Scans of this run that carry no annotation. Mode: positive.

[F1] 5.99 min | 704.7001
abundant (>50%): 86.096,102.059,116.072,129.101,130.107,141.054,147.046,163.065,173.087,355.201,670.325,702.403,702.703 | less abundant (10-50%): 109.106,198.087,299.090,363.385,685.355

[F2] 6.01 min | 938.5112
abundant (>50%): 938.511 | low abundance (<10%): 189.075,380.329,398.340,894.518,895.522,896.522

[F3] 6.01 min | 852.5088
abundant (>50%): 852.508 | low abundance (<10%): 850.489

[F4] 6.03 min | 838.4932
abundant (>50%): 838.491 | low abundance (<10%): 126.965,147.044,147.067,149.047,222.110,236.109,293.105,299.211,349.123,383.326,386.118,456.206,478.273,548.189,549.184,628.325,643.775

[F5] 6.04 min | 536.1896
abundant (>50%): 305.080,337.106 | less abundant (10-50%): 86.100,130.049,137.057,147.074,161.058,201.006,201.054,277.084,290.056,294.091,306.083,307.100,309.110,319.098,325.105,338.107

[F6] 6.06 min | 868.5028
abundant (>50%): 868.504 | less abundant (10-50%): 864.514,865.513,866.507 | low abundance (<10%): 120.084,129.101,147.075,208.097,249.115,270.138,317.067,364.211,395.287,508.982,791.529,803.579,855.683,863.384

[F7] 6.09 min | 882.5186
abundant (>50%): 882.517 | low abundance (<10%): 84.090,86.034,143.082,147.048,155.088,253.190,294.104,316.046,412.097,476.705,477.127,573.696,626.139,635.518,707.485,879.942,880.497

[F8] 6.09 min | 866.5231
abundant (>50%): 866.522 | low abundance (<10%): 84.090,86.096,116.071,120.080,129.100,136.077,143.114,159.083,169.142,171.110,181.103,255.109,263.139,269.128,337.041,864.424,864.505

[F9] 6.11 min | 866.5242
abundant (>50%): 866.523 | low abundance (<10%): 116.070,120.079,136.075,187.140,217.134,863.971,864.210,864.391,864.510

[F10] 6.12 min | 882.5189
abundant (>50%): 882.514 | less abundant (10-50%): 91.057,116.073,121.060,147.063,161.132,245.124 | low abundance (<10%): 84.083,135.052,147.044,680.076,694.825,741.409,766.066,866.485,879.499,880.485,880.531

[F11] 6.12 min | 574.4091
abundant (>50%): 574.407 | low abundance (<10%): 85.085,113.099,121.064,129.108,130.112,175.082,177.053,243.067,277.011,289.100,310.220,324.708,398.341,410.074,415.314,415.341,572.398

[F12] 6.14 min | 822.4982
abundant (>50%): 822.497 | low abundance (<10%): 97.028,111.047,129.097,147.043,173.096,185.101,187.143,201.092,215.151,244.132,298.142,348.107,478.174,501.197,593.214,643.321,697.311

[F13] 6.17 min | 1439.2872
abundant (>50%): 293.110,1439.277 | less abundant (10-50%): 129.106,147.044,215.067,217.129,245.129,360.200,455.191,1096.955,1401.308,1401.627,1426.658,1429.641,1429.934,1433.018,1433.948,1434.712

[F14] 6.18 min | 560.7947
abundant (>50%): 138.019,139.084,157.100,163.033,173.135,207.186,212.093,217.081,227.110,230.120,288.137,307.683,313.954,368.127,371.208,383.346,474.858,558.381

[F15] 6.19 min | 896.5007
abundant (>50%): 896.502 | low abundance (<10%): 85.032,106.042,130.071,134.039,147.046,209.217,286.238,287.152,309.114,501.665,505.158,671.785,766.707,832.387,862.338,885.349,894.527

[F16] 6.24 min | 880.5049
abundant (>50%): 880.506 | less abundant (10-50%): 98.096,113.101,148.046,288.083,561.668,856.638,863.787 | low abundance (<10%): 116.070,149.115,175.077,191.116,503.234,530.650,574.778,753.925,835.755,878.170

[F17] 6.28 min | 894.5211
abundant (>50%): 894.519 | low abundance (<10%): 85.068,104.071,107.043,116.072,129.107,143.118,165.128,185.166,187.141,196.054,436.137,826.986,837.834,852.220,858.594,861.900,891.928

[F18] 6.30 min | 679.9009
abundant (>50%): 129.104,185.164,213.159,226.155,357.248,622.026 | less abundant (10-50%): 120.083,163.038,186.167,227.158,229.117,242.191,260.194,261.197,263.100,350.138,358.245,376.194

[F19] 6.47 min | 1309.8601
abundant (>50%): 159.091,191.100,283.141,1309.858 | less abundant (10-50%): 120.077,130.065,131.065,147.040,186.091,187.087,215.139,304.179,1228.484,1246.493,1246.876,1255.483,1260.151,1294.839

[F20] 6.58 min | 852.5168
abundant (>50%): 852.507 | less abundant (10-50%): 116.070,147.047,217.133 | low abundance (<10%): 136.075,177.034,187.139,202.123,229.126,324.172,333.190,405.072,580.603,644.037,653.654,829.406,829.728,850.483

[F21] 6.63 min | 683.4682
abundant (>50%): 353.229 | less abundant (10-50%): 354.230,622.030 | low abundance (<10%): 101.071,163.040,195.087,195.109,251.099,351.214,352.212,355.139,373.256,387.202,462.196,477.997,540.005,556.965,623.030

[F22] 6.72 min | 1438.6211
abundant (>50%): 116.072,1436.613,1436.950 | less abundant (10-50%): 86.098,120.079,136.074,229.156,251.103,293.096,1392.941,1398.031,1398.620,1398.963,1399.278,1430.973,1431.584,1436.309,1438.628

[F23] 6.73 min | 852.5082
abundant (>50%): 852.505 | low abundance (<10%): 98.100,116.070,129.101,142.125,147.044,150.063,160.014,247.121,293.110,294.112,373.952,409.032,441.296,675.243,686.954,814.824,850.495

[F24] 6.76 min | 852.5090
abundant (>50%): 852.508 | low abundance (<10%): 110.076,116.072,127.052,130.110,136.079,137.080,147.051,149.117,291.118,307.135,399.167,567.020,587.311,670.431,712.324,807.100,850.479

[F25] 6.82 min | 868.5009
abundant (>50%): 868.510 | less abundant (10-50%): 86.100,102.061,111.042,116.072,117.070,120.083,129.057,136.039,151.017,169.174,175.056,451.191,612.984,622.023,674.891,722.560,864.775

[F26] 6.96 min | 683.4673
abundant (>50%): 353.227,622.029 | less abundant (10-50%): 351.215,352.216,354.230 | low abundance (<10%): 195.092,247.081,335.213,349.175,353.339,355.230,369.184,373.241,475.989,478.001,558.016,623.041,624.027

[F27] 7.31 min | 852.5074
abundant (>50%): 852.505 | low abundance (<10%): 313.010,317.090,320.017,339.030,340.129,365.210,431.030,464.983,538.109,609.101,623.559,645.319,692.483,713.571,721.549,759.021,850.515

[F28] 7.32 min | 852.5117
abundant (>50%): 852.506 | low abundance (<10%): 84.084,175.037,234.072,285.890,328.917,355.153,369.933,370.893,376.243,403.057,428.837,507.144,537.044,711.929,778.520,782.764,850.740

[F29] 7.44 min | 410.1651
abundant (>50%): 410.165 | less abundant (10-50%): 171.798,174.039,182.099,198.991,276.125,289.111,408.331 | low abundance (<10%): 58.086,84.964,130.973,144.984,200.132,217.092,316.966,339.224,344.374,359.246

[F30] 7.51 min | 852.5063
abundant (>50%): 852.511 | low abundance (<10%): 123.116,138.057,142.085,203.995,228.031,270.137,284.171,286.085,341.998,348.979,419.240,527.078,553.049,582.891,592.996,784.846,845.135

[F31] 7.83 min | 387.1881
abundant (>50%): 119.049,175.015,331.130 | less abundant (10-50%): 91.056,176.019,231.078,275.064,332.135 | low abundance (<10%): 105.068,119.119,137.054,167.986,181.041,201.981,227.043,276.882,314.923,345.212

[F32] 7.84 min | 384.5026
abundant (>50%): 175.015,331.129 | less abundant (10-50%): 119.049,227.047,231.077,275.065 | low abundance (<10%): 83.048,86.098,98.981,101.060,128.061,147.117,176.015,181.025,187.124,193.027,276.073,332.130

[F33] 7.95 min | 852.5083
abundant (>50%): 852.513 | less abundant (10-50%): 142.000,186.133,266.987,343.062,488.552,566.461,625.030,626.209,648.096,721.043,761.214,773.790,832.025,841.729,847.427 | low abundance (<10%): 283.254,381.375

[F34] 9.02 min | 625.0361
abundant (>50%): 622.028 | less abundant (10-50%): 540.005,623.031 | low abundance (<10%): 331.954,393.969,413.975,455.987,475.993,477.989,541.007,558.018

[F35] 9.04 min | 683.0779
abundant (>50%): 622.028 | less abundant (10-50%): 540.005,623.032,624.059 | low abundance (<10%): 84.044,117.100,206.928,227.194,248.974,288.931,293.208,310.010,359.024,436.069,450.098,533.700,624.722,626.106

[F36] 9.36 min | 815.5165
abundant (>50%): 815.510 | less abundant (10-50%): 812.561 | low abundance (<10%): 134.990,150.102,164.982,174.097,195.113,197.083,256.109,275.230,291.226,295.918,342.752,458.017,550.005,564.957,584.144,727.046

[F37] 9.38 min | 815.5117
abundant (>50%): 815.515 | low abundance (<10%): 86.098,131.003,133.087,136.076,147.080,164.926,194.016,248.207,291.231,292.235,511.029,623.043,648.288,660.122,727.467,742.205,811.552

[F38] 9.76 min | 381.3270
abundant (>50%): 381.328 | less abundant (10-50%): 100.022,110.072,115.023,127.032,129.048,130.048,145.040,175.005,175.967,184.990,199.031,204.968,209.968,347.283,363.314,364.320,365.292

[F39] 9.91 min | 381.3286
abundant (>50%): 381.329 | less abundant (10-50%): 95.009,109.100,111.037,127.030,128.029,129.046,136.122,145.043,255.149,300.002,363.316,365.299 | low abundance (<10%): 132.029,146.041,186.888,199.856,294.848

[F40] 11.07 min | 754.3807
abundant (>50%): 118.085 | less abundant (10-50%): 102.064,164.938,393.086,581.242,582.247,637.304,637.659,638.308,659.272 | low abundance (<10%): 116.067,123.941,147.041,184.098,484.271,530.942,555.797,660.336

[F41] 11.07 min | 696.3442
abundant (>50%): 659.288 | less abundant (10-50%): 337.023,581.239,582.242,622.039,637.303,638.311 | low abundance (<10%): 138.136,147.116,239.051,393.078,525.179,526.206,582.348,583.237,639.308,659.404,660.287

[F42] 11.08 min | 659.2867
abundant (>50%): 659.287 | low abundance (<10%): 94.078,133.978,138.057,147.116,165.089,181.038,204.868,209.015,230.968,309.173,337.004,381.860,391.171,583.241,621.327,638.332,639.311

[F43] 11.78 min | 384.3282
abundant (>50%): 384.328 | less abundant (10-50%): 113.082,127.039 | low abundance (<10%): 109.031,132.046,139.129,147.118,162.045,189.111,207.922,210.118,232.863,236.990,251.181,344.332,348.278,382.329

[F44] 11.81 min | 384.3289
abundant (>50%): 384.329 | less abundant (10-50%): 382.333 | low abundance (<10%): 115.963,116.965,132.049,190.068,201.165,212.074,216.981,227.857,253.164,270.965,285.118,308.384,319.865,339.821,344.355,351.288

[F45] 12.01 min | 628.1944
abundant (>50%): 355.071 | less abundant (10-50%): 149.043,207.036,223.063,225.041,227.022,266.998,281.049,285.013,286.012,299.060,341.013,356.070,357.068,359.023,371.100,429.091,625.035

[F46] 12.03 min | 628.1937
abundant (>50%): 285.006,355.069 | less abundant (10-50%): 149.046,223.064,224.063,225.044,266.995,281.052,287.004,299.060,300.062,341.013,356.070,357.063,359.026,360.021,371.103,429.087

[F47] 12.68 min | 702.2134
abundant (>50%): 355.069,356.069 | less abundant (10-50%): 149.047,207.029,221.084,223.062,266.996,281.051,285.010,299.062,300.061,341.015,357.070,359.029,360.029,371.098,373.101,445.120

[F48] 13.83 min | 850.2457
abundant (>50%): 355.069 | less abundant (10-50%): 155.038,223.066,225.039,266.996,281.050,285.013,299.065,341.018,356.068,357.073,359.025,360.031,371.103,372.104,373.078,429.085,430.088

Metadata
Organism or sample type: Solanum tuberosum
Mass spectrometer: maXis Impact
Study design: Metabolites of potato tubers were profiled by C18 LC-MS/MS in positive mode. Six potato types with white, red or purple flesh were compared after six processing methods (raw, baked, fried, chipped, microwaved, steamed), with three replicates each.
Run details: treatment: raw (unprocessed); method: C18 reversed-phase, positive polarity, maXis Impact; strain: Purple Majesty; material: potato tuber; flesh color: Purple
Title: Potato Metabolites - C18-LC-MS/MS - Positive Polarity
